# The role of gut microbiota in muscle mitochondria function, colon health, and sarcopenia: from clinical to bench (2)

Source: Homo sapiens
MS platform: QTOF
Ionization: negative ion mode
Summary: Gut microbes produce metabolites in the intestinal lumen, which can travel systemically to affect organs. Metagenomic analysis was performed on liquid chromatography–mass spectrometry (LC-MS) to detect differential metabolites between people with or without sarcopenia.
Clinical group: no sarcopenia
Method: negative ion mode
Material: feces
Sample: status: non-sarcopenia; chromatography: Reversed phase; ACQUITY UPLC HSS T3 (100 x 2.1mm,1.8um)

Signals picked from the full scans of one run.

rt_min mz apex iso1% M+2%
4.23 329.102 2.8e2 - -
4.23 513.214 2.6e2 - -
4.23 243.124 2.5e2 - -
4.23 241.108 4.4e2 - -
4.23 185.875 2.8e2 - -
4.24 168.888 4.8e2 - -
4.24 165.912 3.2e2 - -
4.25 207.066 7.4e2 - -
4.25 203.886 4.4e2 - -
4.26 447.204 6.0e2 - -
4.26 345.228 4.8e2 - -
4.26 333.946 4.4e2 - -
4.26 173.118 3.3e2 - -
4.27 828.390 8.1e2 - -
4.27 183.064 5.7e2 - -
4.27 259.050 5.7e2 - -
4.27 577.133 5.5e2 - -
4.27 527.231 5.4e2 - -
4.28 291.902 9.5e2 - -
4.28 483.204 6.3e2 - -
4.28 313.949 4.0e2 - -
4.28 166.833 2.8e2 - -
4.28 408.128 6.0e2 - -
4.28 198.907 5.7e2 - -
4.28 406.113 5.2e2 - -
4.28 343.118 4.9e2 - -
4.28 184.879 3.3e2 - -
4.28 173.013 3.0e2 - -
4.29 345.098 4.0e2 - -
4.29 378.118 3.9e2 - -
4.29 201.025 3.7e2 - -
4.29 353.116 3.6e2 - -
4.30 380.134 9.1e2 - -
4.30 497.181 6.7e2 - -
4.30 300.087 6.7e2 - -
4.30 1036.993 3.2e2 - -
4.32 499.196 4.0e2 - -
4.32 92.929 2.5e2 - -
4.33 243.124 5.6e2 - -
4.33 113.989 3.7e2 - -
4.33 164.066 1.1e3 - -
4.33 325.912 4.4e2 - -
4.34 120.076 5.7e2 - -
4.35 246.075 8.1e2 - -
4.35 288.085 6.1e2 - -
4.35 514.891 3.0e2 - -
4.36 243.029 1.2e3 - -
4.36 323.113 1.0e3 - -
4.36 603.319 5.2e2 - -
4.36 213.019 4.1e2 - -
4.36 447.203 3.8e2 - -
4.36 211.946 2.7e2 - -
4.37 303.134 5.9e2 - -
4.37 401.854 4.2e2 - -
4.37 173.013 2.8e2 - -
4.38 243.898 5.2e2 - -
4.38 99.082 3.5e2 - -
4.38 145.087 1.0e3 - -
4.38 335.160 8.2e2 - -
4.38 259.145 5.8e2 - -
4.38 403.852 3.6e2 - -
4.38 233.139 3.5e2 - -
4.39 627.246 3.7e2 - -
4.40 248.979 1.2e3 - -
4.40 377.080 6.0e2 - -
4.40 349.164 5.6e2 - -
4.40 231.051 4.4e2 - -
4.40 319.977 4.1e2 - -
4.40 292.961 4.0e2 - -
4.40 253.827 2.9e2 - -
4.41 323.975 1.0e3 - -
4.41 439.831 1.0e3 - -
4.41 441.828 9.2e2 - -
4.41 125.097 7.2e2 - -
4.41 232.984 6.4e2 - -
4.41 513.214 5.1e2 - -
4.41 194.987 4.1e2 - -
4.41 443.824 4.0e2 - -
4.41 90.035 3.5e2 - -
4.42 245.139 1.4e3 - -
4.42 407.170 3.3e2 - -
4.43 277.969 4.9e2 - -
4.44 345.097 3.1e2 - -
4.45 153.092 5.4e2 - -
4.45 241.107 3.2e2 - -
4.45 184.880 3.1e2 - -
4.45 271.061 2.7e2 - -
4.46 487.236 1.3e3 - -
4.46 201.113 3.1e2 - -
4.46 211.946 2.7e2 - -
4.47 707.290 6.8e2 - -
4.48 381.191 4.1e2 - -
4.48 268.953 2.7e2 - -
4.48 220.115 1.1e3 - -
4.48 280.124 5.3e2 - -
4.48 146.058 5.3e2 - -
4.48 392.098 4.9e2 - -
4.49 329.102 8.8e2 - -
4.49 369.227 4.3e2 - -
4.49 159.070 4.1e2 - -
4.50 144.045 7.0e2 - -
4.50 168.888 3.3e2 - -
4.51 197.117 4.8e2 - -
4.52 243.124 8.5e2 - -
4.52 359.113 4.7e2 - -
4.52 287.056 3.6e2 - -
4.52 243.029 3.0e2 - -
4.53 245.895 3.5e2 - -
4.53 341.103 4.9e2 - -
4.53 193.050 4.4e2 - -
4.53 357.097 2.9e2 - -
4.54 222.835 4.3e2 - -
4.54 473.107 4.2e2 - -
4.55 187.862 3.8e2 - -
4.56 160.106 5.7e2 - -
4.56 285.964 4.8e2 - -
4.56 210.949 3.8e2 - -
4.56 198.808 2.5e2 - -
4.57 603.318 5.4e2 - -
4.57 211.946 2.9e2 - -
4.58 345.097 5.9e2 - -
4.58 201.025 3.4e2 - -
4.58 561.269 3.4e2 - -
4.59 255.114 8.9e2 - -
4.59 347.161 3.7e2 - -
4.59 113.989 3.3e2 - -
4.59 117.929 2.7e2 - -
4.60 297.883 1.4e3 - -
4.60 220.022 1.2e3 - -
4.60 307.168 7.6e2 - -
4.60 434.028 7.2e2 - -
4.60 315.134 6.6e2 - -
4.60 254.994 6.1e2 - -
4.60 432.032 5.4e2 - -
4.60 129.056 3.4e2 - -
4.60 289.163 3.2e2 - -
4.61 293.034 1.0e3 - -
4.61 380.146 8.7e2 - -
4.61 296.008 8.3e2 - -
4.61 193.004 6.7e2 - -
4.61 369.065 5.7e2 - -
4.61 353.127 5.1e2 - -
4.61 279.916 4.9e2 - -
4.61 299.880 4.8e2 - -
4.61 355.897 4.6e2 - -
4.62 293.078 9.8e2 - -
4.62 277.920 6.9e2 - -
4.62 339.180 4.7e2 - -
4.62 268.990 3.5e2 - -
4.62 187.861 2.9e2 - -
4.63 283.967 6.5e2 - -
4.63 365.197 1.0e3 - -
4.63 428.191 8.3e2 - -
4.63 256.822 4.7e2 - -
4.63 401.172 4.7e2 - -
4.64 445.189 1.3e3 - -
4.64 317.113 7.2e2 - -
4.64 525.214 5.1e2 - -
4.64 258.819 4.4e2 - -
4.65 357.923 7.7e2 - -
4.65 359.920 7.0e2 - -
4.65 201.113 4.2e2 - -
4.65 473.107 3.0e2 - -
4.66 359.170 6.8e2 - -
4.66 331.129 6.2e2 - -
4.66 217.851 5.6e2 - -
4.66 119.947 4.7e2 - -
4.66 514.891 3.4e2 - -
4.67 257.130 1.3e3 - -
4.67 201.834 1.1e3 - -
4.67 201.889 4.7e2 - -
4.67 298.072 4.6e2 - -
4.68 389.124 6.7e2 - -
4.68 257.166 5.4e2 - -
4.69 297.098 6.7e2 - -
4.69 229.144 6.6e2 - -
4.69 627.247 3.4e2 - -
4.69 113.989 3.0e2 - -
4.70 355.142 4.2e2 - -
4.70 297.125 3.8e2 - -
4.71 677.279 3.6e2 - -
4.71 281.247 3.2e2 - -
4.72 239.129 4.4e2 - -
4.72 340.082 4.0e2 - -
4.72 342.098 3.5e2 - -
4.72 363.939 2.6e2 - -
4.73 545.312 1.2e3 37 -
4.73 325.959 5.4e2 - -
4.73 727.373 5.4e2 - -
4.73 334.142 3.8e2 - -
4.74 380.146 1.4e3 - -
4.74 674.277 1.1e3 38 -
4.74 611.282 9.4e2 36 -
4.74 323.962 9.4e2 - -
4.74 623.307 8.8e2 36 -
4.74 690.245 8.1e2 37 -
4.74 221.079 5.0e2 - -
4.74 359.939 4.3e2 - -
4.74 361.935 3.6e2 - -
4.74 511.198 3.3e2 - -
4.75 647.259 6.2e2 49 -
4.75 605.295 5.0e2 - -
4.75 134.894 3.0e2 - -
4.76 709.249 6.5e2 - -
4.77 223.098 5.9e2 - -
4.77 497.184 3.7e2 - -
4.77 179.108 6.7e2 - -
4.77 355.103 6.1e2 - -
4.77 239.093 4.0e2 - -
4.77 649.260 3.2e2 - -
4.78 439.233 7.4e2 - -
4.78 613.265 4.5e2 - -
4.78 261.813 3.2e2 - -
4.79 268.953 3.0e2 - -
4.80 481.188 1.3e3 37 -
4.80 417.157 6.6e2 - -
4.80 483.200 4.0e2 - -
4.81 113.097 7.6e2 - -
4.81 319.165 7.0e2 - -
4.81 653.335 5.9e2 - -
4.81 337.165 4.3e2 - -
4.82 255.114 4.7e2 - -
4.82 627.247 3.5e2 - -
4.82 331.118 1.0e3 - -
4.82 323.113 3.3e2 - -
4.83 533.310 9.9e2 36 -
4.83 619.311 7.2e2 - -
4.83 569.284 4.4e2 - -
4.83 596.305 4.2e2 - -
4.84 237.077 6.7e2 - -
4.85 387.184 9.1e2 - -
4.85 282.062 7.4e2 - -
4.85 569.204 4.1e2 - -
4.86 343.117 4.2e2 - -
4.87 173.013 3.7e2 - -
4.87 179.841 6.0e2 - -
4.88 295.154 8.9e2 - -
4.89 357.155 8.2e2 - -
4.89 387.108 5.9e2 - -
4.89 413.162 4.0e2 - -
4.89 459.167 2.9e2 - -
4.90 138.019 1.2e3 - -
4.90 285.040 3.6e2 - -
4.91 115.077 6.2e2 - -
4.91 287.055 4.8e2 - -
4.91 261.813 3.3e2 - -
4.92 429.194 2.7e2 - -
4.92 463.981 1.2e3 - -
4.92 461.985 1.1e3 - -
4.92 426.008 9.9e2 - -
4.92 428.005 5.8e2 - -
4.92 255.150 5.2e2 - -
4.92 139.112 4.5e2 - -
4.92 415.136 3.2e2 - -
4.92 179.108 2.8e2 - -
4.93 297.126 1.0e3 - -
4.93 119.947 5.7e2 - -
4.93 222.835 4.1e2 - -
4.94 597.775 4.1e2 - -
4.94 117.929 3.8e2 - -
4.94 103.920 2.9e2 - -
4.95 407.279 8.0e2 - -
4.95 253.050 7.4e2 - -
4.95 268.953 2.8e2 - -
4.96 553.209 8.2e2 49 -
4.96 254.949 4.2e2 - -
4.96 682.248 4.2e2 - -
4.97 475.269 3.3e2 - -
4.97 659.270 6.1e2 - -
4.97 253.827 4.4e2 - -
4.98 269.175 6.2e2 - -
4.99 199.762 3.5e2 - -
4.99 119.037 2.8e2 - -
4.99 184.879 2.6e2 - -
5.00 581.277 1.1e3 28 -
5.00 113.989 4.1e2 - -
5.01 290.135 3.7e2 - -
5.01 194.956 3.6e2 - -
5.02 255.066 1.4e3 - -
5.02 227.034 7.4e2 - -
5.02 220.846 6.4e2 - -
5.02 173.084 3.0e2 - -
5.03 501.214 3.5e2 - -
5.04 603.317 5.3e2 - -
5.05 298.635 1.2e3 - -
5.05 625.230 6.7e2 - -
5.05 682.248 4.4e2 - -
5.05 493.077 3.6e2 - -
5.06 619.253 1.4e3 32 -
5.06 371.170 7.1e2 - -
5.06 597.773 5.8e2 - -
5.06 238.078 3.9e2 - -
5.06 198.808 2.7e2 - -
5.07 569.280 4.4e2 - -
5.07 193.087 1.2e3 - -
5.07 383.153 5.8e2 - -
5.07 596.303 4.6e2 - -
5.07 160.812 4.3e2 - -
5.07 299.185 4.2e2 - -
5.07 187.134 3.2e2 - -
5.08 453.045 4.1e2 - -
5.08 585.306 3.3e2 - -
5.09 277.107 1.1e3 - -
5.09 258.819 4.7e2 - -
5.09 273.170 4.7e2 - -
5.10 565.321 9.1e2 - -
5.10 223.841 8.2e2 - -
5.10 301.164 3.1e2 - -
5.11 517.315 7.4e2 - -
5.12 515.300 9.2e2 42 -
5.12 213.114 3.3e2 - -
5.12 173.083 3.2e2 - -
5.12 359.170 1.2e3 - -
5.12 487.235 6.5e2 - -
5.12 256.822 5.2e2 - -
5.12 553.208 3.5e2 - -
5.14 304.077 9.7e2 - -
5.14 390.057 6.0e2 - -
5.14 166.866 5.6e2 - -
5.14 155.107 2.9e2 - -
5.15 261.813 4.4e2 - -
5.16 447.204 8.4e2 - -
5.16 659.269 5.3e2 - -
5.16 407.279 4.2e2 - -
5.17 594.288 3.9e2 - -
5.17 115.077 4.7e2 - -
5.18 331.154 8.5e2 - -
5.18 297.983 5.4e2 - -
5.19 529.279 1.0e3 31 -
5.19 195.769 5.5e2 - -
5.19 210.949 4.7e2 - -
5.19 211.946 4.6e2 - -
5.20 569.313 1.0e3 37 -
5.21 351.217 8.0e2 - -
5.21 224.062 5.9e2 - -
5.21 222.831 5.1e2 - -
5.21 515.300 4.3e2 - -
5.21 255.765 3.4e2 - -
5.21 385.170 7.7e2 - -
5.21 243.160 4.7e2 - -
5.21 661.284 4.5e2 - -
5.21 127.871 3.9e2 - -
5.21 281.248 3.7e2 - -
5.21 173.013 3.1e2 - -
5.22 429.195 3.8e2 - -
5.22 981.014 3.3e2 - -
5.23 598.265 3.7e2 - -
5.23 680.234 3.1e2 - -
5.23 533.309 2.9e2 - -
5.24 629.258 6.3e2 55 -
5.24 583.258 4.6e2 - -
5.24 194.956 3.5e2 - -
5.25 537.214 1.3e3 36 -
5.25 168.030 7.3e2 - -
5.25 261.813 2.6e2 - -
5.26 184.877 3.3e2 - -
5.26 582.279 2.4e2 - -
5.26 223.097 6.0e2 - -
5.26 567.268 3.7e2 - -
5.26 255.767 3.3e2 - -
5.27 179.108 8.2e2 - -
5.27 381.227 7.0e2 - -
5.28 385.185 1.2e3 26 -
5.28 249.080 5.8e2 - -
5.28 503.231 3.4e2 - -
5.29 188.072 1.3e3 - -
5.29 570.362 3.5e2 - -
5.29 183.102 3.5e2 - -
5.29 215.129 3.5e2 - -
5.30 603.254 5.1e2 - -
5.30 209.080 4.5e2 - -
5.31 373.186 1.3e3 - -
5.31 633.232 8.0e2 - -
5.31 696.227 5.7e2 - -
5.31 393.194 3.0e2 - -
5.31 115.077 9.0e2 - -
5.31 313.165 7.8e2 - -
5.31 371.242 4.0e2 - -
5.31 547.289 3.8e2 - -
5.31 103.977 2.8e2 - -
5.32 551.194 1.4e3 27 -
5.32 585.269 3.1e2 - -
5.33 517.315 7.0e2 - -
5.33 421.258 5.3e2 - -
5.33 580.310 3.8e2 - -
5.34 369.228 4.2e2 - -
5.34 254.949 3.1e2 - -
5.36 534.306 1.3e3 - -
5.36 595.759 1.0e3 - -
5.36 179.108 8.0e2 - -
5.36 525.251 5.7e2 - -
5.36 299.979 3.7e2 - -
5.36 618.242 3.7e2 - -
5.36 445.189 1.2e3 - -
5.36 680.233 6.6e2 - -
5.36 160.809 3.3e2 - -
5.37 288.120 9.6e2 - -
5.38 407.279 9.7e2 - -
5.38 198.808 3.6e2 - -
5.39 981.015 3.9e2 - -
